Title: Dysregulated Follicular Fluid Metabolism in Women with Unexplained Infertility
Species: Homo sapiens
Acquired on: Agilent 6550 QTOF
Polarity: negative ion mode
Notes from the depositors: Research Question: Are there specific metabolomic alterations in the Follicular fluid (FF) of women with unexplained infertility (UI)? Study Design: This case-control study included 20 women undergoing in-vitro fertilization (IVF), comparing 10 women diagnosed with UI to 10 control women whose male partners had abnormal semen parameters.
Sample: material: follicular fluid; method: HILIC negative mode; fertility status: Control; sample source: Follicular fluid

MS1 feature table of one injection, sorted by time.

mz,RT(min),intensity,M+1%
102.947,3.82,6.2e2,-
312.879,3.82,3.1e2,-
194.861,3.83,9.1e2,-
185.056,3.83,8.7e2,-
128.035,3.83,7.7e2,-
230.845,3.83,6.1e2,-
260.817,3.83,2.4e2,-
216.926,3.88,6.4e2,-
104.922,3.88,3.8e2,-
259.021,3.90,6.3e2,-
165.902,3.90,3.8e2,-
247.093,3.93,9.0e2,-
190.927,3.93,7.1e2,-
114.988,3.93,5.0e2,-
120.937,3.93,4.9e2,-
160.976,3.93,4.4e2,-
165.842,3.95,3.9e2,-
161.926,3.96,5.5e2,-
135.898,3.96,5.3e2,-
239.088,3.96,4.7e2,-
611.142,3.96,4.0e2,-
154.973,3.96,3.9e2,-
232.919,3.96,3.0e2,-
186.868,3.98,9.3e2,-
206.868,3.98,4.5e2,-
242.944,3.98,3.6e2,-
304.033,4.00,5.8e2,-
171.018,4.00,4.1e2,-
161.947,4.01,8.6e2,-
151.921,4.01,4.4e2,-
136.915,4.01,4.1e2,-
453.076,4.08,3.3e2,-
162.019,4.10,6.3e2,-
163.002,4.10,6.2e2,-
120.898,4.10,4.3e2,-
171.897,4.10,4.3e2,-
121.028,4.10,4.0e2,-
175.958,4.10,2.9e2,-
194.950,4.14,5.3e2,-
163.838,4.14,5.2e2,-
260.925,4.18,5.1e2,-
357.102,4.19,1.0e3,-
238.087,4.19,6.2e2,-
354.046,4.19,5.5e2,-
233.946,4.19,4.3e2,-
114.023,4.23,1.1e3,-
313.047,4.23,8.6e2,-
332.998,4.23,8.5e2,-
230.113,4.23,7.3e2,-
183.887,4.23,6.7e2,-
259.128,4.23,6.5e2,-
402.084,4.23,6.0e2,-
224.886,4.23,5.6e2,-
276.948,4.23,5.5e2,-
256.973,4.23,3.9e2,-
385.015,4.27,1.1e3,-
313.051,4.27,9.5e2,-
343.980,4.27,8.5e2,-
152.995,4.27,6.2e2,-
204.018,4.27,5.7e2,-
364.994,4.27,5.6e2,-
344.986,4.27,5.5e2,-
144.959,4.27,5.3e2,-
119.034,4.27,4.4e2,-
239.913,4.27,3.4e2,-
293.033,4.30,9.9e2,-
237.000,4.30,9.6e2,-
217.008,4.30,7.0e2,-
229.970,4.30,6.4e2,-
364.987,4.30,6.3e2,-
383.014,4.30,5.5e2,-
123.901,4.30,4.8e2,-
192.908,4.30,4.6e2,-
101.924,4.30,4.3e2,-
202.802,4.35,7.2e2,-
116.995,4.35,5.8e2,-
194.860,4.35,4.4e2,-
193.943,4.35,4.2e2,-
119.029,4.35,3.1e2,-
188.949,4.36,7.5e2,-
196.942,4.36,6.4e2,-
207.008,4.36,4.9e2,-
326.989,4.36,4.1e2,-
156.948,4.38,8.7e2,-
264.012,4.38,8.3e2,-
156.927,4.38,7.6e2,-
436.156,4.38,6.8e2,-
155.950,4.38,5.9e2,-
228.977,4.38,5.4e2,-
634.086,4.38,5.1e2,-
147.986,4.38,2.9e2,-
178.993,4.40,8.3e2,-
222.890,4.40,6.3e2,-
296.972,4.40,4.6e2,-
314.977,4.41,1.1e3,-
167.020,4.41,8.4e2,-
238.999,4.41,5.4e2,-
258.997,4.41,5.3e2,-
230.984,4.41,4.8e2,-
296.998,4.45,5.7e2,-
239.908,4.45,3.8e2,-
200.921,4.46,8.9e2,-
259.022,4.46,3.9e2,-
236.759,4.46,3.6e2,-
233.076,4.48,7.2e2,-
179.052,4.48,6.9e2,-
171.040,4.48,6.6e2,-
343.993,4.48,5.2e2,-
162.948,4.48,4.9e2,-
162.015,4.48,3.1e2,-
104.927,4.52,5.1e2,-
121.029,4.52,4.3e2,-
211.034,4.52,4.2e2,-
198.853,4.52,4.1e2,-
210.953,4.53,7.3e2,-
210.998,4.53,4.2e2,-
115.039,4.55,6.3e2,-
135.901,4.57,4.3e2,-
163.002,4.58,6.8e2,-
162.019,4.58,6.4e2,-
298.981,4.58,3.3e2,-
158.927,4.58,3.3e2,-
296.087,4.60,4.2e2,-
634.089,4.60,3.9e2,-
176.936,4.63,6.5e2,-
205.013,4.63,5.4e2,-
223.837,4.63,4.6e2,-
239.902,4.63,3.1e2,-
146.960,4.65,7.6e2,-
283.265,4.65,5.8e2,-
156.896,4.65,4.8e2,-
230.984,4.65,3.1e2,-
141.868,4.68,5.9e2,-
152.977,4.68,5.4e2,-
171.020,4.72,6.1e2,-
453.074,4.72,2.4e2,-
154.900,4.73,9.1e2,-
200.918,4.73,5.2e2,-
169.898,4.73,5.0e2,-
260.089,4.75,5.4e2,-
164.956,4.77,5.1e2,-
211.001,4.77,5.1e2,-
611.145,4.77,4.2e2,-
220.983,4.77,3.8e2,-
260.085,4.77,3.3e2,-
161.843,4.78,7.7e2,-
172.958,4.78,2.8e2,-
137.023,4.80,3.3e2,-
177.000,4.80,3.3e2,-
116.928,4.83,4.9e2,-
169.833,4.83,4.6e2,-
113.023,4.83,4.2e2,-
186.869,4.83,4.1e2,-
196.856,4.85,5.9e2,-
176.045,4.85,3.6e2,-
229.903,4.85,3.5e2,-
236.758,4.86,7.3e2,-
192.990,4.86,3.4e2,-
245.093,4.88,4.3e2,-
110.941,4.92,6.6e2,-
227.903,4.92,6.5e2,-
175.959,4.92,4.5e2,-
129.019,4.92,4.1e2,-
112.939,4.92,4.0e2,-
161.947,4.93,5.9e2,-
123.007,4.93,3.8e2,-
184.875,4.95,9.1e2,-
259.816,4.95,9.0e2,-
162.019,4.95,4.3e2,-
158.978,4.97,1.1e3,-
180.973,4.97,8.4e2,-
177.844,4.97,5.2e2,-
167.020,4.98,4.9e2,-
167.836,4.98,3.9e2,-
179.840,5.00,6.4e2,-
125.024,5.00,3.3e2,-
174.037,5.03,1.1e3,-
222.842,5.03,3.7e2,-
102.947,5.03,2.5e2,-
223.837,5.05,8.9e2,-
137.024,5.05,5.7e2,-
371.905,5.05,3.1e2,-
116.993,5.05,2.6e2,-
207.930,5.06,7.6e2,-
114.987,5.08,5.6e2,-
264.990,5.08,4.2e2,-
205.839,5.12,9.0e2,-
152.979,5.13,5.2e2,-
186.864,5.13,4.7e2,-
255.231,5.15,6.5e2,-
171.017,5.17,4.5e2,-
202.802,5.17,3.9e2,-
148.949,5.17,3.4e2,-
119.035,5.18,3.8e2,-
161.846,5.20,8.0e2,-
611.145,5.20,2.9e2,-
190.926,5.23,4.5e2,-
167.021,5.23,4.0e2,-
263.851,5.23,3.8e2,-
149.045,5.23,3.7e2,-
207.836,5.25,9.7e2,-
166.920,5.25,6.0e2,-
256.821,5.25,4.2e2,-
179.840,5.25,4.0e2,-
167.835,5.25,3.6e2,-
203.055,5.25,3.2e2,-
113.024,5.26,5.4e2,-
161.842,5.32,6.9e2,-
176.822,5.35,6.8e2,-
166.830,5.35,5.3e2,-
116.925,5.35,3.6e2,-
141.868,5.35,3.6e2,-
156.927,5.37,5.1e2,-
176.936,5.37,4.7e2,-
280.986,5.37,3.6e2,-
258.818,5.37,3.1e2,-
115.038,5.39,5.7e2,-
114.990,5.39,5.1e2,-
143.050,5.39,4.0e2,-
192.988,5.39,3.5e2,-
317.099,5.39,3.5e2,-
195.045,5.40,6.0e2,-
152.978,5.40,5.8e2,-
163.002,5.40,5.5e2,-
138.862,5.40,5.2e2,-
269.913,5.44,1.1e3,-
165.040,5.44,7.2e2,-
243.103,5.44,5.8e2,-
121.030,5.44,4.6e2,-
241.918,5.45,1.1e3,-
127.039,5.45,1.0e3,-
162.019,5.50,7.1e2,-
185.043,5.50,6.5e2,-
177.010,5.50,3.2e2,-
271.911,5.54,5.5e2,-
186.868,5.54,4.3e2,-
247.001,5.54,4.3e2,-
170.987,5.56,5.7e2,-
116.996,5.56,4.4e2,-
105.019,5.57,1.1e3,-
119.915,5.57,3.4e2,-
236.758,5.59,1.0e3,-
190.927,5.59,5.9e2,-
146.048,5.59,3.4e2,-
118.029,5.61,8.8e2,-
161.846,5.61,8.1e2,-
198.920,5.61,5.5e2,-
177.844,5.61,5.0e2,-
145.050,5.64,7.1e2,-
156.899,5.64,3.2e2,-
269.916,5.65,3.9e2,-
166.923,5.67,6.3e2,-
112.984,5.72,8.7e2,-
294.082,5.72,8.2e2,-
255.229,5.72,5.8e2,-
217.849,5.72,5.3e2,-
256.821,5.72,4.0e2,-
253.825,5.73,3.7e2,-
119.033,5.77,5.5e2,-
129.019,5.77,4.2e2,-
156.928,5.78,5.9e2,-
180.974,5.78,5.5e2,-
111.008,5.78,4.3e2,-
261.812,5.78,3.1e2,-
211.000,5.80,4.7e2,-
223.837,5.83,8.4e2,-
146.938,5.83,6.3e2,-
127.004,5.85,4.9e2,-
731.318,5.85,4.5e2,86
113.024,5.85,3.9e2,-
170.989,5.86,4.4e2,-
102.948,5.86,4.3e2,-
154.899,5.91,6.7e2,-
175.827,5.91,3.9e2,-
293.176,5.92,4.5e2,-
263.853,5.92,3.0e2,-
154.901,5.94,5.6e2,-
173.081,5.94,5.0e2,-
154.930,5.96,8.8e2,-
177.091,6.00,3.0e2,-
159.859,6.04,6.1e2,-
178.977,6.06,8.9e2,-
143.106,6.06,7.1e2,-
131.068,6.06,7.0e2,-
127.002,6.06,3.7e2,-
130.050,6.11,7.4e2,-
255.232,6.11,5.9e2,-
161.843,6.12,7.9e2,-
179.840,6.12,4.9e2,-
116.034,6.14,6.1e2,-
115.002,6.14,4.1e2,-
138.860,6.18,8.3e2,-
167.836,6.18,5.1e2,-
116.994,6.21,5.7e2,-
256.822,6.21,3.5e2,-
164.959,6.22,3.4e2,-
162.020,6.24,6.1e2,-
177.020,6.24,4.3e2,-
198.922,6.24,4.1e2,-
166.922,6.26,5.0e2,-
654.166,6.26,3.3e2,-
220.845,6.30,5.3e2,-
138.857,6.32,5.6e2,-
186.868,6.32,3.4e2,-
184.876,6.33,7.6e2,-
171.019,6.33,4.0e2,-
314.878,6.33,3.9e2,-
343.994,6.38,7.0e2,-
205.839,6.38,6.1e2,-
220.806,6.38,5.0e2,-
312.883,6.38,3.2e2,-
609.272,6.40,6.5e2,-
123.008,6.40,4.1e2,-
206.976,6.40,3.1e2,-
158.928,6.40,2.7e2,-
125.874,6.41,5.9e2,-
217.849,6.41,3.6e2,-
145.932,6.43,4.6e2,-
223.839,6.45,7.6e2,-
370.057,6.45,4.0e2,-
146.044,6.45,3.6e2,-
121.029,6.46,5.0e2,-
221.117,6.46,4.6e2,-
117.055,6.51,3.6e2,-
163.841,6.52,8.3e2,-
180.974,6.52,5.5e2,-
156.927,6.54,4.5e2,-
264.991,6.54,3.5e2,-
166.925,6.56,6.1e2,-
645.240,6.59,7.9e2,-
236.756,6.59,3.6e2,-
127.003,6.63,5.5e2,-
253.828,6.63,4.2e2,-
137.024,6.64,4.6e2,-
163.001,6.66,6.2e2,-
171.019,6.70,4.3e2,-
222.842,6.70,3.9e2,-
133.013,6.72,1.1e3,-
113.023,6.72,5.2e2,-
166.832,6.73,8.5e2,-
138.859,6.73,8.2e2,-
162.017,6.73,4.8e2,-
204.066,6.73,3.5e2,-
146.023,6.73,3.4e2,-
309.170,6.75,7.5e2,-
194.087,6.75,4.6e2,-
242.175,6.75,3.6e2,-
169.833,6.75,3.6e2,-
123.007,6.75,3.3e2,-
218.807,6.78,6.8e2,-
220.845,6.78,5.9e2,-
146.939,6.78,5.6e2,-
217.846,6.82,4.0e2,-
121.028,6.83,4.8e2,-
247.000,6.83,3.6e2,-
179.839,6.85,4.3e2,-
184.875,6.89,6.4e2,-
187.097,6.89,5.7e2,-
130.991,6.91,3.8e2,-
146.960,6.93,3.7e2,-
169.012,6.94,5.8e2,-
168.990,6.94,4.9e2,-
236.758,6.94,3.1e2,-
264.990,6.97,3.5e2,-
163.839,6.99,7.3e2,-
243.882,6.99,4.4e2,-
146.024,6.99,3.8e2,-
161.842,7.01,9.8e2,-
241.882,7.01,6.2e2,-
157.862,7.01,4.4e2,-
255.232,7.02,6.0e2,-
217.850,7.02,5.4e2,-
127.002,7.04,6.0e2,-
279.857,7.06,6.2e2,-
170.988,7.06,5.2e2,-
180.974,7.06,5.1e2,-
164.927,7.11,1.1e3,-
158.978,7.11,8.8e2,-
243.878,7.11,3.5e2,-
164.957,7.13,4.3e2,-
178.823,7.13,4.2e2,-
146.938,7.15,5.4e2,-
118.024,7.15,4.9e2,-
115.038,7.18,9.9e2,-
343.994,7.18,5.4e2,-
633.086,7.22,6.6e2,-
130.991,7.22,5.6e2,-
215.055,7.22,3.5e2,-
155.070,7.23,5.8e2,-
194.083,7.23,5.3e2,-
247.000,7.23,4.5e2,-
204.066,7.23,4.1e2,-
116.997,7.25,6.3e2,-
199.096,7.25,4.3e2,-
222.806,7.25,4.3e2,-
110.942,7.25,4.2e2,-
146.026,7.29,4.1e2,-
312.881,7.31,6.0e2,-
655.277,7.31,2.7e2,-
205.838,7.32,5.1e2,-
